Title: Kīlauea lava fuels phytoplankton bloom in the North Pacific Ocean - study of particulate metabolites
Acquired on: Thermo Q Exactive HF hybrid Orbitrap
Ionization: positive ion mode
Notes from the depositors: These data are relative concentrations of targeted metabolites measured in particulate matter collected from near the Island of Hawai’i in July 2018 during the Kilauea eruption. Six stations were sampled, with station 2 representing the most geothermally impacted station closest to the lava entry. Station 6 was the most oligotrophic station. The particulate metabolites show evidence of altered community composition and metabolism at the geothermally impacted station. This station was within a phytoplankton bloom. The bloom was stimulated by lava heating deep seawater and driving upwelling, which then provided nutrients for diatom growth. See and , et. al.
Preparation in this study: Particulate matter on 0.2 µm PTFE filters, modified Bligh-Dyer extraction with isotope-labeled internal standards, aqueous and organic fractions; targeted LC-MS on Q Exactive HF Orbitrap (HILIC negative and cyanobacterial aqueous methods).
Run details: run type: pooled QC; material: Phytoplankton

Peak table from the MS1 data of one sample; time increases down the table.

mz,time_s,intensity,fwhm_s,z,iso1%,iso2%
164.067,31,7.8e5,1,-,-,-
136.062,31,3.0e5,2,-,-,-
111.092,32,6.1e5,2,-,-,-
131.930,32,5.9e5,3,-,-,-
114.972,32,3.9e5,3,-,-,-
189.959,32,3.7e5,3,-,-,-
156.966,32,3.6e5,3,-,-,-
109.076,32,3.0e5,2,-,-,-
227.983,32,2.3e5,3,-,-,-
132.004,32,1.8e5,3,-,-,-
112.087,32,1.7e5,2,-,-,-
114.964,32,1.5e5,3,-,-,-
126.956,32,1.4e5,3,-,-,-
135.945,32,1.3e5,2,-,-,-
96.961,32,1.3e5,3,-,-,-
159.962,32,1.2e5,3,-,-,-
97.969,32,1.0e5,3,-,-,-
151.098,32,9.9e4,2,-,-,-
236.939,32,9.1e4,2,-,-,-
184.961,32,8.6e4,3,-,-,-
127.967,32,8.1e4,3,-,-,-
214.988,32,7.5e4,2,-,-,-
303.884,32,7.4e4,2,-,-,-
108.518,32,7.2e4,3,-,-,-
138.103,32,6.9e4,3,-,-,-
105.954,32,6.2e4,3,-,-,-
293.855,32,5.7e4,2,-,-,-
129.951,32,5.6e4,3,-,-,-
117.935,32,5.3e4,3,-,-,-
200.988,32,5.1e4,2,-,-,-
139.963,32,4.8e4,3,-,-,-
197.001,32,4.1e4,3,-,-,-
209.922,32,3.9e4,3,-,-,-
149.940,32,4.7e5,4,-,-,-
122.019,32,3.8e5,3,-,-,-
111.969,32,3.6e5,4,-,-,-
111.985,32,3.5e5,3,-,-,-
146.961,32,3.2e5,3,-,-,-
165.983,32,2.7e5,4,-,-,-
121.966,32,2.7e5,3,-,-,-
137.988,32,2.2e5,3,-,-,-
90.948,32,2.1e5,3,-,-,-
166.943,32,1.4e5,3,-,-,-
97.515,32,1.4e5,3,-,-,-
178.123,32,1.3e5,3,-,-,-
354.033,32,1.3e5,3,-,-,-
103.956,32,1.2e5,3,-,-,-
123.965,32,1.2e5,3,-,-,-
139.982,32,1.1e5,3,-,-,-
191.956,32,1.1e5,3,-,-,-
214.004,32,1.0e5,2,-,-,-
255.011,32,6.7e4,3,-,-,-
190.988,32,6.4e4,2,-,-,-
145.986,32,6.2e4,3,-,-,-
99.092,32,4.1e4,3,-,-,-
151.074,32,4.1e4,4,-,-,-
99.014,32,1.9e5,3,-,-,-
98.985,32,6.8e4,3,-,-,-
217.954,32,6.3e4,3,-,-,-
103.087,32,3.7e4,2,-,-,-
284.854,32,3.6e4,2,-,-,-
175.535,32,3.3e4,1,-,-,-
174.953,33,4.9e5,4,-,-,-
150.014,33,3.0e5,3,-,-,-
133.968,33,1.2e5,3,-,-,-
237.938,33,9.5e4,3,-,-,-
170.961,33,9.3e4,3,-,-,-
214.070,33,8.2e4,3,-,-,-
207.925,33,6.5e4,3,-,-,-
229.003,33,6.3e4,3,-,-,-
187.960,33,5.3e4,3,-,-,-
162.998,33,4.9e4,3,-,-,-
294.863,33,3.9e4,3,-,-,-
115.076,33,8.5e5,4,1,6,-
97.029,33,3.1e5,4,-,-,-
173.030,33,2.5e5,3,-,-,-
151.937,33,1.4e5,3,-,-,-
196.048,33,1.2e5,3,-,-,-
195.121,33,1.0e5,3,-,-,-
125.961,33,6.5e4,3,-,-,-
165.090,33,3.8e4,3,-,-,-
282.857,33,3.7e4,2,-,-,-
119.049,33,3.5e4,1,-,-,-
276.913,33,3.4e4,3,-,-,-
101.060,33,7.7e5,4,1,5,-
104.071,33,6.4e4,3,-,-,-
126.982,33,6.1e4,2,-,-,-
117.550,33,5.8e4,2,-,-,-
144.110,33,4.5e4,2,-,-,-
279.019,33,3.5e4,3,-,-,-
97.065,34,4.4e5,4,-,-,-
95.086,34,3.1e5,3,-,-,-
99.044,34,2.6e5,3,-,-,-
109.023,34,2.0e5,3,-,-,-
152.995,34,1.9e5,3,-,-,-
213.983,34,1.7e5,3,-,-,-
174.995,34,9.8e4,3,-,-,-
198.011,34,9.8e4,3,-,-,-
96.053,34,8.1e4,3,-,-,-
168.961,34,6.5e4,3,-,-,-
193.038,34,4.9e4,2,-,-,-
200.147,34,4.4e4,3,-,-,-
170.958,34,4.4e4,3,-,-,-
135.965,34,4.4e4,3,-,-,-
185.117,34,4.3e4,2,-,-,-
117.055,34,4.2e4,4,-,-,-
200.008,34,3.7e4,2,-,-,-
170.981,34,3.6e4,3,-,-,-
94.006,34,8.3e5,4,-,-,-
108.045,34,5.6e5,4,-,-,-
149.023,34,5.4e5,3,-,-,-
95.019,34,4.6e5,3,-,-,-
94.066,34,4.6e5,4,-,-,-
159.969,34,4.6e5,4,-,-,-
113.060,34,4.5e5,4,1,7,-
127.075,34,4.3e5,4,1,11,-
114.092,34,3.8e5,4,-,-,-
139.112,34,3.5e5,3,1,11,-
110.522,34,2.9e5,3,-,-,-
125.060,34,2.3e5,3,-,-,-
116.071,34,1.9e5,3,-,-,-
100.113,34,1.8e5,3,-,-,-
210.058,34,1.7e5,3,-,-,-
111.044,34,1.7e5,3,-,-,-
177.055,34,1.5e5,3,-,-,-
116.107,34,1.3e5,2,-,-,-
135.081,34,1.3e5,3,-,-,-
121.101,34,1.1e5,3,-,-,-
109.065,34,1.1e5,3,-,-,-
339.069,34,8.5e4,4,-,-,-
180.990,34,8.1e4,3,-,-,-
155.991,34,8.1e4,3,-,-,-
173.960,34,6.9e4,3,-,-,-
137.096,34,6.6e4,4,-,-,-
222.113,34,6.5e4,3,-,-,-
215.980,34,5.9e4,3,-,-,-
181.122,34,5.6e4,2,-,-,-
111.522,34,5.4e4,1,-,-,-
196.017,34,5.4e4,2,-,-,-
231.019,34,5.2e4,3,-,-,-
128.071,34,5.2e4,4,-,-,-
114.055,34,5.0e4,3,-,-,-
206.026,34,4.8e4,2,-,-,-
197.154,34,4.5e4,1,-,-,-
213.185,34,4.2e4,2,-,-,-
123.055,34,3.5e4,2,-,-,-
102.013,34,7.9e5,4,-,-,-
176.013,34,7.5e5,1,-,-,-
143.107,34,5.9e5,4,-,-,-
125.096,34,4.3e5,3,-,-,-
199.029,34,4.1e5,2,-,-,-
113.096,34,3.5e5,3,-,-,-
96.003,34,3.3e5,4,-,-,-
136.022,34,3.0e5,3,-,-,-
139.075,34,2.5e5,3,-,-,-
231.116,34,2.4e5,3,-,-,-
157.122,34,2.0e5,3,-,-,-
153.091,34,1.8e5,3,-,-,-
171.138,34,1.7e5,3,-,-,-
127.112,34,1.5e5,3,-,-,-
157.086,34,1.5e5,2,-,-,-
107.086,34,1.4e5,3,-,-,-
260.954,34,1.4e5,3,-,-,-
153.127,34,1.3e5,3,-,-,-
137.060,34,1.2e5,3,-,-,-
199.169,34,1.1e5,3,-,-,-
123.117,34,1.0e5,3,-,-,-
136.076,34,1.0e5,3,-,-,-
223.097,34,1.0e5,3,-,-,-
171.102,34,8.3e4,2,-,-,-
161.014,35,8.6e5,1,-,-,-
146.980,35,7.5e5,5,-,-,-
139.527,35,6.9e5,1,-,-,-
323.091,35,8.0e5,1,-,-,-
395.920,35,7.4e5,2,-,-,-
316.277,35,7.4e5,2,-,-,-
129.979,35,6.4e5,1,-,-,-
255.945,35,5.3e5,2,-,-,-
206.468,35,5.1e5,2,-,-,-
360.441,36,7.8e5,2,-,-,-
334.429,36,7.7e5,2,-,-,-
104.908,36,7.6e5,3,-,-,-
341.419,36,7.5e5,3,-,-,-
347.917,36,5.3e5,2,-,-,-
359.943,36,8.0e5,2,-,-,-
333.430,36,7.9e5,2,-,-,-
327.278,36,7.4e5,2,3,97,-
425.896,36,7.3e5,2,-,-,-
97.045,36,7.2e5,2,-,-,-
258.497,36,8.3e5,2,-,-,-
188.062,36,8.0e5,4,-,-,-
104.050,36,7.6e5,3,-,-,-
173.990,36,7.4e5,2,-,-,-
327.976,36,7.2e5,4,-,-,-
102.533,36,6.6e5,3,-,-,-
257.999,36,6.6e5,2,-,-,-
202.474,36,6.4e5,2,-,-,-
212.478,36,6.1e5,2,-,-,-
483.875,36,6.0e5,2,-,-,-
396.902,36,5.9e5,2,-,-,-
